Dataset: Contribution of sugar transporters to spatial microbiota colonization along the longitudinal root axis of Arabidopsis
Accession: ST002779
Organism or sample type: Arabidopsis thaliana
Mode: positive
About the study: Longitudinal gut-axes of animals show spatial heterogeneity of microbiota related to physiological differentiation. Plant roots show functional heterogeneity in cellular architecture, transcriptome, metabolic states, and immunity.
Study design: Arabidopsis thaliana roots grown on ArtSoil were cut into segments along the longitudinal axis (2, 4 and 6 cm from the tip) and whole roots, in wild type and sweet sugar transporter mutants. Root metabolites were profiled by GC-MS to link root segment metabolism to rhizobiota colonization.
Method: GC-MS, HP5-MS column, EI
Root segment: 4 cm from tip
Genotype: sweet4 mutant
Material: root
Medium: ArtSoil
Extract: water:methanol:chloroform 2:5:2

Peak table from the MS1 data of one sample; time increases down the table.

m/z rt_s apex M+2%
170.0 410 1.8e3 -
183.0 410 1.5e3 -
151.0 412 2.2e3 -
209.0 412 2.0e3 26
227.0 412 1.8e3 -
192.9 412 1.4e3 -
225.0 412 1.2e4 -
155.0 412 1.2e4 11
332.1 412 8.2e3 16
105.0 412 6.8e3 -
278.1 412 6.6e3 15
221.0 412 6.1e3 17
205.0 412 5.3e3 -
88.0 412 5.0e3 -
226.0 412 3.4e3 -
204.0 412 3.0e3 -
104.0 412 1.9e3 -
176.0 412 1.6e3 -
86.0 412 2.7e3 -
100.0 413 2.3e3 -
124.1 413 1.1e4 -
67.0 413 9.0e3 -
138.1 413 8.2e3 -
95.1 413 8.0e3 -
141.1 413 7.0e3 -
123.1 413 6.7e3 -
94.1 413 6.1e3 -
68.1 413 4.8e3 -
93.0 413 4.7e3 -
112.1 413 4.4e3 -
70.0 413 4.2e3 -
108.0 413 3.9e3 -
140.1 413 3.2e3 -
101.0 413 3.1e3 -
121.0 413 3.0e3 -
109.0 413 2.1e3 -
65.1 413 1.9e3 -
168.0 413 1.3e3 -
122.1 413 1.1e4 -
81.1 413 9.4e3 -
80.1 413 6.1e3 -
111.1 413 4.7e3 -
114.0 413 2.5e3 -
191.0 415 2.3e3 -
325.1 415 8.9e3 23
207.0 415 5.5e3 22
265.0 415 3.8e3 -
192.9 415 2.1e3 -
248.9 415 2.4e3 -
129.0 416 1.0e4 -
136.0 416 3.8e3 -
124.1 417 1.1e4 -
138.1 417 8.4e3 -
95.1 417 7.2e3 -
123.1 417 6.9e3 -
112.0 417 4.9e3 -
93.0 417 4.4e3 -
121.1 417 3.4e3 -
140.1 417 3.2e3 -
101.0 417 3.2e3 -
81.1 417 8.9e3 -
67.0 417 8.7e3 -
122.1 417 8.0e3 -
141.1 417 7.1e3 -
80.1 417 6.6e3 -
94.1 417 6.5e3 -
111.1 417 4.5e3 -
108.0 417 4.3e3 -
105.0 417 3.7e3 -
65.0 417 2.3e3 -
115.0 419 2.9e3 -
182.0 419 2.7e3 -
168.0 419 2.2e3 -
251.1 419 1.1e4 -
113.0 419 8.3e3 -
185.0 420 3.1e3 -
252.0 420 3.1e3 -
195.0 420 2.8e3 -
144.0 420 1.6e3 -
210.0 420 9.5e3 -
171.0 420 9.1e3 -
68.1 420 8.0e3 -
212.1 420 6.7e3 6
109.0 420 4.9e3 -
143.1 420 4.7e3 -
156.0 420 4.3e3 -
114.0 420 4.3e3 -
220.1 420 4.3e3 -
99.1 420 3.5e3 -
100.0 420 2.7e3 -
112.0 420 2.6e3 -
102.0 420 2.5e3 -
161.0 420 2.5e3 -
120.0 420 2.2e3 -
206.0 420 2.2e3 -
196.0 420 1.6e3 -
167.0 420 1.5e3 -
240.0 420 1.4e3 -
152.9 420 1.3e3 -
158.0 420 1.6e3 -
